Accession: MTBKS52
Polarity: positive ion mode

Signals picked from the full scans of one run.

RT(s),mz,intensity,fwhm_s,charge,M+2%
620,229.149,1.0e1,4,-,-
620,114.077,9.1e0,6,-,-
620,163.989,6.1e0,6,-,-
620,129.960,3.0e0,5,-,-
621,366.152,5.8e1,5,-,-
621,141.967,7.8e1,5,-,-
621,406.201,1.8e1,5,-,-
622,368.667,1.8e1,4,-,-
622,100.022,1.1e1,4,-,-
622,141.013,9.9e0,4,-,-
622,142.993,8.1e0,4,-,-
622,381.260,6.0e1,6,-,-
623,366.158,6.1e1,4,-,-
623,705.855,2.5e1,4,-,-
623,111.982,2.0e1,4,-,-
623,127.971,6.1e0,3,-,-
623,114.016,4.7e0,7,-,-
623,139.993,4.1e1,12,-,-
623,156.974,1.3e1,4,-,-
623,730.797,1.1e1,4,-,-
623,113.013,1.1e1,5,-,-
624,695.425,1.0e2,6,-,-
624,381.266,5.6e1,8,-,-
624,498.321,5.3e1,3,-,-
624,102.028,8.8e0,5,-,-
624,335.263,8.3e1,8,-,-
624,706.862,1.7e1,3,-,-
625,673.298,1.3e1,4,-,-
625,309.213,1.2e1,3,-,-
625,732.312,3.3e1,5,-,-
625,184.995,2.8e1,6,-,-
625,153.982,1.0e1,6,-,-
625,117.957,8.1e0,4,-,-
628,113.963,5.6e1,5,-,-
628,102.091,8.1e0,4,-,-
629,186.962,4.4e1,3,-,-
629,112.517,1.0e1,4,-,-
630,100.014,7.1e0,5,-,-
630,154.999,1.6e1,4,-,-
630,100.005,8.1e0,5,-,-
631,141.965,6.2e1,13,-,-
631,660.405,8.1e0,4,-,-
631,368.159,2.5e1,4,-,-
631,113.019,1.5e1,4,-,-
631,285.135,9.1e0,4,-,-
631,101.069,7.1e0,5,-,-
631,109.110,4.1e0,4,-,-
632,812.222,7.1e0,4,-,-
632,127.979,5.1e0,3,-,-
632,335.257,5.1e1,4,-,-
632,515.335,3.3e1,5,-,-
632,309.205,1.3e1,4,-,-
632,277.189,7.1e0,5,-,-
633,101.050,5.1e0,4,-,-
633,520.268,5.9e1,4,-,-
633,368.148,2.4e1,4,-,-
633,176.981,6.1e0,6,-,-
634,394.618,8.1e0,5,-,-
635,130.973,4.1e1,7,-,-
635,111.980,2.0e1,3,-,-
635,154.000,8.1e0,4,-,-
635,633.281,6.1e0,6,-,-
635,144.987,5.8e0,4,-,-
635,695.424,8.3e1,7,-,-
636,261.228,6.9e1,9,-,-
636,107.083,4.1e0,4,-,-
636,128.949,3.1e1,4,-,-
636,111.521,3.1e1,3,-,-
636,159.968,1.6e1,10,-,-
636,139.033,9.1e0,4,-,-
636,291.178,4.1e0,3,-,-
636,337.225,4.1e0,5,-,-
637,113.964,5.2e1,3,-,-
637,100.508,3.0e1,13,-,-
637,101.023,3.0e0,7,-,-
638,142.958,9.1e0,4,-,-
639,368.153,3.3e1,3,-,-
639,117.957,8.1e0,4,-,-
639,306.883,4.1e0,4,-,-
639,492.288,1.1e1,7,-,-
639,127.965,6.1e0,6,-,-
640,163.089,3.0e0,4,-,-
640,659.359,2.2e1,4,-,-
640,715.329,6.1e0,4,-,-
641,110.019,4.2e1,6,-,-
642,335.262,6.2e1,7,-,-
642,111.522,3.0e1,7,-,-
642,184.992,3.0e1,4,-,-
642,113.019,1.8e1,14,-,-
642,100.012,1.1e1,7,-,-
643,113.968,6.4e1,6,-,-
643,169.987,1.6e1,3,-,-
643,303.887,1.3e1,4,-,-
643,476.290,7.4e1,4,-,-
643,165.986,1.1e1,7,-,-
644,102.086,6.1e0,3,-,-
644,101.504,9.1e0,4,-,-
645,519.330,4.3e1,6,-,-
645,140.999,1.9e1,4,-,-
646,101.513,7.1e0,5,-,-
647,143.965,2.6e1,4,-,-
647,128.954,5.1e1,10,-,-
647,114.072,7.1e0,3,-,-
648,112.017,9.9e1,31,-,-
648,101.070,1.0e1,9,-,-
648,158.968,9.6e1,4,-,-
649,114.968,1.2e1,5,-,-
649,201.012,6.1e0,5,-,-
650,128.957,5.1e1,14,-,-
651,112.519,1.6e1,5,-,-
651,101.504,7.1e0,6,-,-
652,113.964,6.7e1,8,-,-
652,313.899,4.1e0,4,-,-
653,139.989,4.3e1,5,-,-
653,351.137,6.1e0,4,-,-
653,124.955,4.4e0,4,-,-
653,130.972,3.9e1,19,-,-
653,169.980,1.7e1,4,-,-
654,110.519,6.1e0,6,-,-
656,139.993,4.7e1,11,-,-
656,171.999,9.7e0,4,-,-
657,111.982,2.4e1,5,-,-
657,157.998,6.1e0,6,-,-
658,100.015,1.2e1,5,-,-
658,109.022,3.0e0,5,-,-
659,113.965,5.8e1,4,1,-
659,278.212,3.1e1,4,-,-
659,143.960,2.9e1,12,-,-
660,101.069,1.2e1,9,-,-
660,113.015,2.0e1,10,-,-
661,159.957,5.1e0,3,-,-
661,138.982,1.2e1,3,-,-
662,184.997,2.8e1,5,-,-
663,115.968,2.7e1,9,-,-
663,100.009,1.0e1,4,-,-
663,172.977,1.1e1,4,-,-
664,139.993,5.1e1,14,-,-
664,179.006,4.1e0,4,-,-
664,110.019,4.5e1,23,-,-
665,113.965,6.4e1,10,-,-
665,182.993,3.3e1,5,-,-
666,100.509,4.6e1,31,-,-
667,113.968,6.2e1,9,-,-
667,158.966,9.4e1,14,-,-
668,102.031,6.1e0,3,-,-
668,111.522,3.0e1,21,-,-
668,277.215,2.6e1,3,-,-
668,155.994,4.1e0,4,-,-
669,186.958,4.3e1,5,-,-
669,138.982,9.5e0,5,-,-
670,126.977,1.2e1,3,-,-
670,115.964,3.0e1,4,-,-
670,243.900,1.4e1,5,-,-
670,111.984,1.3e1,4,-,-
671,124.951,5.4e0,4,-,-
671,114.076,8.1e0,6,-,-
671,130.004,5.4e0,3,-,-
672,111.524,3.0e1,11,-,-
672,113.018,2.6e1,4,-,-
672,114.968,1.3e1,3,-,-
672,144.982,1.0e1,7,-,-
673,337.282,3.4e1,3,-,-
673,125.975,1.3e1,5,-,-
673,620.240,5.1e0,3,-,-
673,145.925,6.1e0,3,-,-
674,141.964,6.3e1,8,-,-
674,505.262,3.4e1,5,-,-
674,149.020,5.1e0,7,-,-
674,141.969,7.0e1,10,-,-
674,127.972,6.1e0,4,-,-
675,110.018,4.3e1,7,-,-
675,223.997,1.1e1,7,-,-
675,102.036,4.8e0,4,-,-
675,156.982,1.6e1,2,-,-
675,259.212,6.1e0,4,-,-
675,178.983,6.1e0,3,-,-
676,128.955,4.9e1,13,-,-
676,412.213,1.1e1,5,-,-
676,145.949,1.2e1,5,-,-
676,101.003,5.1e0,6,-,-
677,115.969,3.4e1,15,-,-
677,113.014,1.7e1,4,-,-
677,172.013,5.1e0,3,-,-
677,337.275,2.9e1,5,-,-
678,149.953,7.5e0,4,-,-
678,528.229,1.6e1,3,-,-
678,144.989,8.1e0,7,-,-
679,286.124,9.1e0,5,-,-
679,100.956,7.8e0,3,-,-
679,183.972,6.1e0,4,-,-
679,178.997,4.1e0,3,-,-
680,497.317,8.4e1,8,-,-
680,112.516,1.9e1,5,-,-
680,113.966,6.1e1,8,-,-
680,243.877,9.1e0,5,-,-
681,527.246,5.8e1,11,-,-
681,569.236,3.1e1,6,-,-
681,110.019,4.4e1,6,-,-
681,111.521,3.3e1,14,-,-
682,100.012,1.5e1,5,-,-
682,262.224,1.2e1,6,-,-
683,159.962,9.1e0,3,-,-
683,625.287,3.5e0,5,-,-
683,261.227,5.9e1,10,-,-
683,113.970,5.7e1,3,-,-
683,499.350,1.0e1,2,-,-
684,538.307,5.9e1,4,-,-
684,633.197,3.5e1,5,-,-
684,498.310,2.5e1,7,-,-
684,101.010,8.1e0,6,-,-
684,532.354,5.2e1,6,-,-
684,570.263,9.1e0,5,-,-
684,535.268,7.6e0,6,-,-
684,101.518,4.1e0,3,-,-
685,525.277,4.1e0,3,-,-
685,532.345,5.6e1,4,-,-
685,229.156,8.1e0,3,-,-
685,224.997,5.4e0,5,-,-
686,497.311,8.9e1,4,-,-
686,601.276,5.4e1,4,-,-
686,335.271,3.7e1,5,-,-
686,596.318,3.1e1,4,-,-
686,114.021,7.8e0,5,-,-
686,471.229,1.5e1,4,-,-
686,495.200,6.1e0,2,-,-
687,523.286,2.7e1,5,-,-
687,412.228,1.0e1,3,-,-
687,142.990,7.6e0,4,-,-
688,130.975,2.3e1,4,-,-
688,482.322,5.1e0,5,-,-
689,479.303,7.0e1,10,-,-
689,141.963,6.2e1,2,-,-
689,113.967,6.0e1,12,-,-
689,632.212,4.7e1,4,-,-
689,596.307,2.9e1,4,-,-
689,582.314,8.1e0,6,-,-
690,633.204,5.1e1,9,-,-
690,117.961,1.4e1,4,-,-
690,102.507,3.0e0,3,-,-
690,108.972,3.0e0,4,-,-
690,158.967,7.7e1,55,-,-
690,114.015,6.2e0,4,-,-
690,541.267,3.0e0,6,-,-
691,128.956,4.5e1,19,-,-
691,140.996,2.4e1,6,-,-
691,602.263,2.1e1,3,-,-
691,635.205,5.9e1,5,-,-
692,601.272,5.7e1,5,-,-
692,172.977,5.1e0,4,-,-
692,110.518,5.1e0,5,-,-
692,158.964,7.8e1,7,-,-
692,100.509,3.5e1,10,-,-
692,286.129,1.1e1,3,-,-
693,241.877,1.2e1,5,-,-
693,140.950,7.6e0,4,-,-
693,110.021,4.1e1,9,-,-
694,182.982,2.6e1,5,-,-
694,561.285,3.6e1,4,-,-
695,261.227,5.5e1,6,-,-
695,532.364,5.2e1,5,-,-
695,632.229,3.4e1,6,-,-
695,452.255,1.7e1,4,-,-
695,117.965,1.5e1,5,-,-
695,141.967,6.4e1,12,-,-
695,527.255,1.7e1,4,-,-
695,470.252,6.1e0,5,-,-
695,582.565,5.1e0,4,-,-
695,207.005,3.0e0,5,-,-
696,115.966,3.6e1,11,-,-
696,138.968,5.1e0,4,-,-
696,313.021,4.1e0,3,-,-
696,101.072,1.3e1,6,-,-
696,157.001,1.1e1,6,-,-
697,243.212,1.7e1,4,-,-
698,112.516,1.7e1,6,-,-
699,113.013,2.7e1,4,-,-
699,114.013,7.6e0,7,-,-
699,110.524,5.1e0,6,-,-
699,108.974,3.0e0,5,-,-
700,139.993,6.4e1,17,-,-
700,354.274,5.0e1,4,-,-
701,111.520,3.6e1,10,-,-
701,140.956,1.3e1,5,-,-
701,538.315,5.8e1,2,-,-
701,154.987,3.0e1,3,-,-
702,140.994,3.0e1,4,-,-
702,102.094,6.1e0,4,-,-
703,279.235,5.1e1,6,-,-
703,1103.502,1.2e1,4,-,-
703,1485.766,3.0e0,4,-,-
704,113.968,6.1e1,7,1,38
704,130.968,3.0e1,8,-,-
704,155.978,4.3e0,5,-,-
704,101.005,1.0e1,4,-,-
704,471.232,1.0e1,7,-,-
705,117.969,1.6e1,6,-,-
705,142.981,1.3e1,5,-,-
705,110.020,5.0e1,12,-,-
705,580.262,2.2e1,5,-,-
705,144.988,1.2e1,4,-,-
706,140.945,9.2e0,4,-,-
706,279.240,5.2e1,9,-,-
706,111.523,3.7e1,5,-,-
706,280.248,1.3e1,4,-,-
706,596.308,8.1e0,6,-,-
706,117.941,4.7e0,4,-,-
707,145.954,1.4e1,2,-,-
707,103.966,4.1e0,5,-,-
708,100.012,1.2e1,4,-,-
708,149.954,9.5e0,7,-,-
709,100.509,4.7e1,20,-,-
709,186.966,4.1e1,7,-,-
709,112.976,1.2e1,5,-,-
709,110.514,1.1e1,3,-,-
709,101.517,6.1e0,5,-,-
710,154.986,3.0e1,5,-,-
710,112.516,2.1e1,4,-,-
710,113.016,1.8e1,3,-,-
710,172.983,1.0e1,4,-,-
711,137.972,1.5e1,5,-,-
711,108.979,4.1e0,3,-,-
711,337.277,7.3e1,4,-,-
711,184.989,3.8e1,4,-,-
711,496.351,2.5e1,3,-,-
712,111.520,3.5e1,4,-,-
712,115.968,3.1e1,7,-,-
712,144.984,1.2e1,9,-,-
712,113.964,4.7e1,5,-,-
713,110.019,4.7e1,18,-,-
713,223.991,2.3e1,9,-,-
713,651.221,8.1e0,5,-,-
713,109.529,3.0e0,4,-,-
714,579.299,4.7e1,4,-,-
714,186.970,4.3e1,8,-,-
714,117.960,1.4e1,7,-,-
714,124.956,7.1e0,6,-,-
715,113.016,2.8e1,7,-,-
715,146.982,6.1e0,4,-,-
715,127.973,5.7e0,5,-,-
715,184.995,5.5e1,5,-,-
715,159.974,1.2e1,6,-,-
715,114.077,8.1e0,5,-,-
716,115.970,3.2e1,4,-,-
716,149.991,9.1e0,5,-,-
716,109.529,3.0e0,4,-,-
716,111.522,4.3e1,12,-,-
716,128.956,3.5e1,6,-,-
716,187.962,4.2e0,6,-,-
717,141.000,2.3e1,6,-,-
717,484.393,6.4e1,5,-,-
718,337.280,6.6e1,6,-,-
718,101.013,1.1e1,2,-,-
719,100.508,4.5e1,4,-,-
719,269.210,3.6e1,4,-,-
719,522.278,2.6e1,6,-,-
719,100.014,1.3e1,3,-,-
719,101.970,6.1e0,5,-,-
719,110.524,5.6e0,4,-,-
720,291.257,3.8e1,6,-,-
720,454.375,3.4e1,3,-,-
720,113.013,2.2e1,5,-,-
720,322.294,1.6e1,4,-,-
720,125.965,1.8e1,3,-,-
721,440.364,8.5e1,11,-,-
721,100.511,4.8e1,4,-,-
721,423.344,3.8e1,6,-,-
721,503.384,1.2e1,4,-,-
721,114.077,7.1e0,3,-,-
721,113.967,5.6e1,10,-,-
721,169.985,1.3e1,8,-,-
721,672.396,6.1e0,8,-,-
722,459.379,1.5e1,3,-,-
722,100.009,1.5e1,4,-,-
722,159.978,1.1e1,3,-,-
723,379.313,7.2e1,7,-,-
723,372.299,1.3e1,3,-,-
723,155.981,9.1e0,4,-,-
723,166.996,5.2e0,8,-,-
724,484.393,6.4e1,5,-,-
724,254.916,8.1e0,4,-,-
724,102.027,6.1e0,6,-,-
724,149.948,5.4e0,6,-,-
724,366.321,4.3e1,5,-,-
724,138.961,8.1e0,9,-,-
725,445.325,1.0e2,9,-,-
725,112.957,9.1e0,5,-,-
726,402.297,5.5e1,5,-,-
726,145.957,1.7e1,4,-,-
726,126.976,1.2e1,5,-,-
726,379.319,6.5e1,4,-,-
726,100.509,5.2e1,23,-,-
726,144.989,1.2e1,9,-,-
727,139.989,6.7e1,3,-,-
727,165.997,2.3e1,4,-,-
727,130.985,1.1e1,6,-,-
727,114.969,5.1e0,5,-,-
728,145.961,2.7e1,8,-,-
728,518.303,1.2e1,7,-,-
728,108.967,9.6e0,4,-,-
728,158.001,7.1e0,5,-,-
